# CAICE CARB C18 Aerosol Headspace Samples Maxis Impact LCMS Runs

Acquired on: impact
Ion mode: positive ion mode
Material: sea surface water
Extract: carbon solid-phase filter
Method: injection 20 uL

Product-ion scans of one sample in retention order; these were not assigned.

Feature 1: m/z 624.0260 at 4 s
strong (>30%): 622.029
medium (5-30%): 540.005
weak (<5%): 331.954 393.971 413.977 415.975 455.990 475.993 477.990 541.006 558.018 624.032

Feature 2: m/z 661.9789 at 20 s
strong (>30%): 622.022
medium (5-30%): 254.910 255.199 258.865 286.006 326.993 392.856 393.967 413.974 453.904 517.773 540.001 540.057 580.971 620.551 622.115 623.030 640.700

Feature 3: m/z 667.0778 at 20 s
strong (>30%): 622.028
medium (5-30%): 540.002 558.024 623.034 624.046
weak (<5%): 219.989 316.953 393.996 455.990 477.982 479.012 527.684 540.057 541.032 543.547 621.641 621.780 623.142

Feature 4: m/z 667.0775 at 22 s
strong (>30%): 622.026
medium (5-30%): 415.960 477.996 540.009 622.138 623.029 624.029
weak (<5%): 266.928 322.828 386.892 416.974 430.163 548.780 558.017 592.129 620.828 622.207 625.030

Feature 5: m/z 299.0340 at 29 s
strong (>30%): 198.993 208.991
medium (5-30%): 108.993 119.066 122.074 123.073 166.924 180.986 184.886 192.057 200.935 200.991 201.995 207.978 209.040 209.991 210.990 220.081

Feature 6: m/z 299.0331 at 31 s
strong (>30%): 198.993 200.991 208.989
medium (5-30%): 122.071 123.088 135.109 147.090 150.171 162.996 180.982 187.110 199.993 210.988 218.962 299.034
weak (<5%): 182.985 198.036 216.974

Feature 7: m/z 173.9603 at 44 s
strong (>30%): 131.061 159.091
medium (5-30%): 59.034 118.057 119.064 130.071 132.067 133.076 143.058 144.064 145.090 146.088
weak (<5%): 52.021 91.057 92.051 101.962 104.045 158.085

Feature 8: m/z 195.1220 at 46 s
strong (>30%): 131.059
medium (5-30%): 100.037 104.047 132.063 132.952 142.951 176.110
weak (<5%): 117.052

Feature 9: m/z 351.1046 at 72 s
strong (>30%): 187.048
medium (5-30%): 149.820 178.132 188.054 188.150 189.058 221.023 232.934 275.135 290.944 309.958

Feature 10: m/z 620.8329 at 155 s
strong (>30%): 393.971 477.989 540.006 558.015
medium (5-30%): 291.941 309.955 331.955 333.950 351.958 353.955 391.973 413.981 415.971 455.987 457.982 475.992 541.010 559.021

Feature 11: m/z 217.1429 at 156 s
strong (>30%): 162.091 200.121 217.146
medium (5-30%): 98.976 122.097 131.062 140.007 142.960 145.076 146.071 146.947 150.085 161.084 171.096 187.077 199.122 201.127 201.149

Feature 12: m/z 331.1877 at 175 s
strong (>30%): 132.066 199.126 331.193
medium (5-30%): 119.057 131.057 133.079 139.126 145.077 149.060 156.074 170.908 197.111 198.776 236.117 250.134 265.146 291.164 305.183

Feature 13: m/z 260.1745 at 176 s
strong (>30%): 145.078 215.154 243.152
medium (5-30%): 65.096 98.975 131.066 132.069 133.071 158.084 168.923 172.102 183.089 201.140 209.100 215.106 216.157 218.262 244.153

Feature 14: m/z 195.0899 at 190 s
strong (>30%): 85.044 92.049 118.072 123.064 132.064 132.959 135.095 140.966 162.131 164.125 168.084 169.070 179.129 182.103 183.970 184.081

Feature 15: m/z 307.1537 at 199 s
strong (>30%): 236.106 307.157
medium (5-30%): 111.095 161.102 176.137 179.158 193.125 212.113 221.086 234.092 235.098 237.108 247.108 248.110 251.128 272.117 289.148 291.139

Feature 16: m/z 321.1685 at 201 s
strong (>30%): 200.119 293.178 303.164 321.172
medium (5-30%): 107.060 119.062 135.054 185.109 187.125 188.127 201.125 221.005 235.097 247.105 276.154 277.145 278.075 294.177

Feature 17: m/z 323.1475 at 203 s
strong (>30%): 235.100 236.109 250.125
medium (5-30%): 104.996 174.134 180.986 188.137 195.062 203.116 211.107 221.082 238.113 251.117 262.130 303.165 303.200 308.141 321.174

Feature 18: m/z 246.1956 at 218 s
strong (>30%): 133.077
medium (5-30%): 92.050 114.128 123.072 132.070 134.081 143.997 145.074 146.078 150.915 161.089 167.919 174.095 182.130 185.121 185.931 186.927 193.136

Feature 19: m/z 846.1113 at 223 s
strong (>30%): 225.101 644.013
medium (5-30%): 226.109 227.101 232.145 243.116 279.962 301.219 470.896 520.887 542.806 572.262 632.737 645.019 675.947 729.703 730.477 771.237

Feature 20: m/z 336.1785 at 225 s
strong (>30%): 200.118 318.172 319.173
medium (5-30%): 107.058 160.086 169.088 188.087 201.129 202.136 215.137 222.103 256.971 274.125 274.993 275.122 277.113 291.161 308.193

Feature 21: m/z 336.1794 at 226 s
strong (>30%): 160.092 200.120 201.127 318.175 336.182
medium (5-30%): 165.089 199.118 200.073 202.138 223.118 239.093 262.115 291.156 302.150 303.159 318.853 319.178 320.184

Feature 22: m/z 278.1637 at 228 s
strong (>30%): 107.073 118.923 121.078 128.983 132.071 133.968 156.887 159.006 163.097 174.909 208.109 221.088 223.108 234.082 235.092 236.075 246.110 251.080

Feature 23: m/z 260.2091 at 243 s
strong (>30%): 133.076
medium (5-30%): 91.061 98.981 128.144 131.085 133.103 134.080 135.081 139.107 140.139 166.089 169.039 202.162 203.105 231.137 242.164 245.175 248.123

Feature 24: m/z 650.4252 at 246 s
strong (>30%): 622.028
medium (5-30%): 540.007 623.025 624.032
weak (<5%): 186.990 187.017 214.078 316.139 334.930 417.006 496.823 516.670 525.777 526.744 550.841 582.736 622.361 623.085

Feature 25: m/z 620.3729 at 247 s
strong (>30%): 477.989 540.006 558.014
medium (5-30%): 125.991 267.942 269.935 311.947 349.960 352.945 353.957 393.970 395.965 411.975 413.976 415.977 455.989 475.996 541.008

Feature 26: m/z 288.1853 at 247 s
strong (>30%): 248.108
medium (5-30%): 84.910 183.124 194.077 195.081 209.097 221.085 222.088 229.164 235.095 247.099 258.101 261.122 262.124 263.136 271.217 274.137 275.143

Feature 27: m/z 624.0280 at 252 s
strong (>30%): 622.029
medium (5-30%): 477.990 540.006 558.017
weak (<5%): 125.992 289.947 331.953 349.963 371.974 393.970 413.976 415.974 455.986 457.983 475.996 541.007 559.013 624.032

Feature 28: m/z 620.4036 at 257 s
strong (>30%): 477.988 540.006 558.015
medium (5-30%): 125.992 289.943 331.953 349.962 351.961 353.957 373.963 393.972 411.978 413.979 415.973 455.987 475.990 541.006 602.035

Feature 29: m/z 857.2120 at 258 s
strong (>30%): 219.176
medium (5-30%): 220.179 622.027 623.036
weak (<5%): 102.865 115.084 156.084 196.779 203.151 219.089 221.184 222.183 241.058 562.825 587.744 622.118 624.032 656.790

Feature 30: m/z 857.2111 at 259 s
strong (>30%): 219.176
medium (5-30%): 220.179 622.029
weak (<5%): 131.060 154.080 162.007 163.829 175.156 203.146 217.857 217.959 221.185 461.874 542.963 612.612 623.037 671.215 733.398

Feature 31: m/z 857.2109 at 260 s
strong (>30%): 219.175
medium (5-30%): 220.181 622.028 623.028
weak (<5%): 174.975 179.017 183.041 203.141 204.943 221.184 280.831 413.247 421.171 435.903 507.965 566.094 624.008 720.659

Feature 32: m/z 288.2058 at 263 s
strong (>30%): 247.100 248.105
medium (5-30%): 131.065 132.098 145.080 149.915 157.084 194.099 210.100 221.077 222.079 234.094 235.102 246.121 249.109 252.923 273.078 274.132

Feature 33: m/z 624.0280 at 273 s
strong (>30%): 622.029
medium (5-30%): 540.005
weak (<5%): 289.945 331.951 349.965 351.964 353.956 393.972 413.974 415.973 455.985 475.992 477.988 478.987 541.010 558.014 624.032

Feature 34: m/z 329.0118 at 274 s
strong (>30%): 273.960 329.016
medium (5-30%): 114.032 118.051 119.058 147.057 148.069 159.055 174.117 202.114 202.143 207.937 248.932 274.965 286.967 321.857 327.123 327.238

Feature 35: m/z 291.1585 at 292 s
strong (>30%): 247.104 248.109
medium (5-30%): 98.976 128.097 176.010 199.845 205.017 206.066 209.100 222.095 232.078 235.103 248.036 249.109 274.129 275.131 289.156 289.274

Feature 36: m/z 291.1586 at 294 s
strong (>30%): 248.108 291.163
medium (5-30%): 97.105 98.968 115.034 135.084 156.885 178.069 179.920 180.168 194.080 235.106 236.107 247.103 249.109 269.815 274.138 275.137

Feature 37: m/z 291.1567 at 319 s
strong (>30%): 291.161
medium (5-30%): 135.112 162.838 188.923 200.127 206.969 216.061 220.982 222.089 223.115 235.099 246.101 247.105 248.108 249.105 274.138 288.298 289.194

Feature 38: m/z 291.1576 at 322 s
strong (>30%): 150.988 173.959 203.942 222.083 245.092 247.102 248.108
medium (5-30%): 85.051 150.915 160.112 222.958 232.094 233.101 249.111 257.112 257.204 275.156 289.121

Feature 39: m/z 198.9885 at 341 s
strong (>30%): 98.975
medium (5-30%): 100.952 116.970 126.966 127.974 128.965 134.936 134.971 136.948 142.951 146.947 154.965 155.974 157.064 158.967 159.976 170.075 183.090

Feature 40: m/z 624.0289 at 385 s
strong (>30%): 622.029
medium (5-30%): 477.987 540.004
weak (<5%): 267.943 289.951 290.933 329.947 331.952 351.963 393.971 413.978 415.971 455.987 475.991 541.008 558.014 559.022 624.035

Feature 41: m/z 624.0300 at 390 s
strong (>30%): 622.029
medium (5-30%): 477.991 540.007
weak (<5%): 290.930 329.967 331.952 351.959 393.967 395.972 413.977 415.974 416.015 455.989 475.997 541.007 558.015 622.174 624.034

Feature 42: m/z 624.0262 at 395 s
strong (>30%): 622.029
medium (5-30%): 477.990 540.004
weak (<5%): 186.965 252.933 269.937 289.943 331.958 351.956 393.971 413.980 415.971 455.991 457.990 475.994 478.972 541.007 558.014

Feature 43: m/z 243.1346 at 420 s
strong (>30%): 98.974
medium (5-30%): 53.970 79.905 99.977 116.987 123.117 137.032 158.909 159.024 163.997 176.927 177.001 178.932 181.975 190.081 197.111 211.112 214.148

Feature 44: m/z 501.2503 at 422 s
strong (>30%): 501.258
medium (5-30%): 94.021 104.993 128.956 161.075 182.891 184.892 186.996 196.094 201.087 220.087 223.073 262.988 263.987 269.045 301.181 313.029 365.094

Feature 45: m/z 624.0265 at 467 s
strong (>30%): 622.028
medium (5-30%): 477.988 540.007 558.014
weak (<5%): 204.977 228.982 248.989 269.938 291.939 311.950 333.948 393.975 413.973 415.968 455.990 478.984 541.006 624.033

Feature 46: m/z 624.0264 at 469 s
strong (>30%): 622.029
medium (5-30%): 540.005 558.020
weak (<5%): 125.989 267.938 290.935 329.946 331.956 353.954 391.972 393.964 413.975 455.982 457.976 475.995 477.984 560.011 624.033

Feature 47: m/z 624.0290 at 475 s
strong (>30%): 622.029
medium (5-30%): 477.994 540.005
weak (<5%): 125.991 228.983 291.939 331.956 353.952 393.971 413.975 415.969 455.983 457.968 475.994 541.008 541.089 558.016 624.032

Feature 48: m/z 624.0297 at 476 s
strong (>30%): 622.028
medium (5-30%): 393.971 413.975 476.000 477.986 540.008 558.021
weak (<5%): 204.982 267.939 269.941 274.944 289.943 331.956 351.954 373.963 455.988 541.015 624.030

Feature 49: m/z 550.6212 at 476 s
strong (>30%): 187.002 188.036 222.965 244.839 254.989 263.980 268.999 285.291 304.965 323.175 425.984 491.307
medium (5-30%): 212.997 345.988 347.803 382.073 387.178 426.891

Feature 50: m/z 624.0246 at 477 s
strong (>30%): 622.028
medium (5-30%): 540.007 624.032
weak (<5%): 104.996 186.971 290.927 311.943 316.960 393.968 413.973 415.973 455.983 475.989 477.989 540.060 541.012 558.014 621.394

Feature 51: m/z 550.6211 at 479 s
strong (>30%): 128.954 220.861 222.969 226.874 228.984 234.950 244.945 266.909 268.996 280.955 284.922 293.999 303.980 304.976 308.975 324.292 365.935 408.937

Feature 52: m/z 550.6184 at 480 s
strong (>30%): 142.935 162.015 180.981 186.997 222.967 251.004 262.987 278.947 298.343 301.189 302.861 304.964 321.844 337.889 348.890 359.195 409.143 447.858

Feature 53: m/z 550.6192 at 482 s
strong (>30%): 149.127 222.966 223.972 224.877 252.876 260.894 262.877 262.957 282.951 292.813 298.351 304.983 310.974 474.892 492.891 503.374 531.194 541.654

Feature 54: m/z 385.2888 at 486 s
strong (>30%): 385.294
medium (5-30%): 136.930 140.066 177.128 182.955 184.893 185.896 217.197 222.970 245.057 262.983 280.911 305.100 306.178 326.178 341.248 342.267 369.138

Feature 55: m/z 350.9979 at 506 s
strong (>30%): 104.992 186.997
medium (5-30%): 106.001 129.988 175.107 184.890 184.981 187.992 200.141 207.871 225.886 253.142 269.035 304.229 311.065 349.181
weak (<5%): 269.007

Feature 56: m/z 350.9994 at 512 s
strong (>30%): 104.992 184.891 186.998
medium (5-30%): 67.969 87.881 105.998 106.998 116.956 146.074 158.967 184.919 189.966 266.241 269.006 270.002 294.132 311.118 349.025

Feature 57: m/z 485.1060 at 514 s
strong (>30%): 88.956 161.019 183.144 187.001 223.068 225.058 226.046 227.048 281.060 282.057 283.055 284.061 285.048 300.058 340.323 357.068 482.296 482.816

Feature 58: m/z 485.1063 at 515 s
strong (>30%): 90.976 105.003 161.989 169.050 186.997 208.032 223.068 226.072 228.043 275.073 282.053 283.050 284.052 300.059 301.056 340.307 373.094 465.056

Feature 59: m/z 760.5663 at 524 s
strong (>30%): 186.996 269.000 433.026
medium (5-30%): 104.992 133.087 188.001 226.878 266.890 275.169 344.995 346.896 350.997 357.148 438.199 636.992 640.239 647.950 717.861

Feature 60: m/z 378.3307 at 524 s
strong (>30%): 378.334
medium (5-30%): 129.983 135.008 184.146 185.883 203.928 216.041 217.032 221.092 246.929 293.982 298.919 339.056 361.286

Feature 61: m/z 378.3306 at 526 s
strong (>30%): 74.039 104.990 106.960 126.062 128.957 130.997 135.114 149.021 174.954 184.886 212.960 250.942 251.944 253.921 293.890 333.960 364.164 374.009

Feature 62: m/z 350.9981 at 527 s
strong (>30%): 104.992 184.889 186.996
medium (5-30%): 105.994 106.908 129.054 153.048 179.790 185.019 185.894 186.890 187.995 204.068 207.164 268.998 273.927 329.227 349.189

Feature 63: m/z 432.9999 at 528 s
strong (>30%): 104.992 186.996
medium (5-30%): 86.958 94.075 105.993 173.087 184.891 184.924 186.955 188.004 203.194 212.009 269.000 269.995 272.110 289.850 369.129 431.321

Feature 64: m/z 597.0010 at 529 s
strong (>30%): 186.999 268.999
medium (5-30%): 104.991 154.953 172.981 262.980 266.890 266.911 267.986 270.999 282.962 327.026 370.912 378.344 408.359 492.825 512.904 595.379

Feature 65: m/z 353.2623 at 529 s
strong (>30%): 104.992 186.995 268.999
medium (5-30%): 97.100 106.000 111.079 125.128 153.124 158.015 172.081 179.140 238.116 239.090 270.001 310.316 313.202 321.312 338.358

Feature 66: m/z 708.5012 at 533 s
strong (>30%): 495.264 551.329 607.386 608.397 663.454
medium (5-30%): 87.989 128.955 214.964 222.970 228.984 270.004 439.205 496.264 552.327 609.390 609.426 664.458 665.446

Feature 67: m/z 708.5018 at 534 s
strong (>30%): 495.265 496.278 551.333 552.334 607.387 608.398 663.456 664.464 665.458
medium (5-30%): 129.991 186.997 214.970 228.985 392.990 439.205 440.221 593.676 609.402

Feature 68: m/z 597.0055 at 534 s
strong (>30%): 104.992 186.998 268.999
medium (5-30%): 105.997 184.882 201.082 228.994 254.984 266.897 266.993 283.849 285.030 299.056 311.308 324.840 364.981 371.188 497.148

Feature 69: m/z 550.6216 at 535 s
strong (>30%): 550.629
weak (<5%): 129.986 133.088 184.891 219.127 284.919 296.301 298.349 302.924 304.980 305.125 374.667 421.209 443.518 517.920 521.365 540.114 547.399

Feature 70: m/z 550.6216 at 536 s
strong (>30%): 104.992 129.993 184.889 222.967 280.945 281.309 288.924 298.348 299.355 304.973 353.094 354.182 355.091 364.130 405.976 433.005 520.258 548.899

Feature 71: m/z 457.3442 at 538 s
strong (>30%): 457.349
medium (5-30%): 104.993 129.988 130.981 184.889 187.004 211.988 238.125 243.023 251.052 291.953 296.911 311.143 335.903 377.181 419.724 443.338 453.054

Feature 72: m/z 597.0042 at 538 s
strong (>30%): 186.997 268.999
medium (5-30%): 104.994 129.988 184.891 206.941 211.995 228.983 266.893 300.134 308.948 309.322 346.803 348.898 351.004 355.043 365.220 431.002

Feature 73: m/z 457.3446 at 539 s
strong (>30%): 129.990 457.351
medium (5-30%): 104.995 135.008 147.080 184.892 186.999 206.981 235.130 264.977 269.001 294.002 301.227 304.979 323.852 354.058 403.267 430.528

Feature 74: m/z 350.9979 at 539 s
strong (>30%): 104.992 186.997
medium (5-30%): 103.055 105.068 105.989 106.863 173.849 184.888 184.977 187.107 187.998 204.025 209.172 229.903 269.001 322.318 338.141
weak (<5%): 201.022
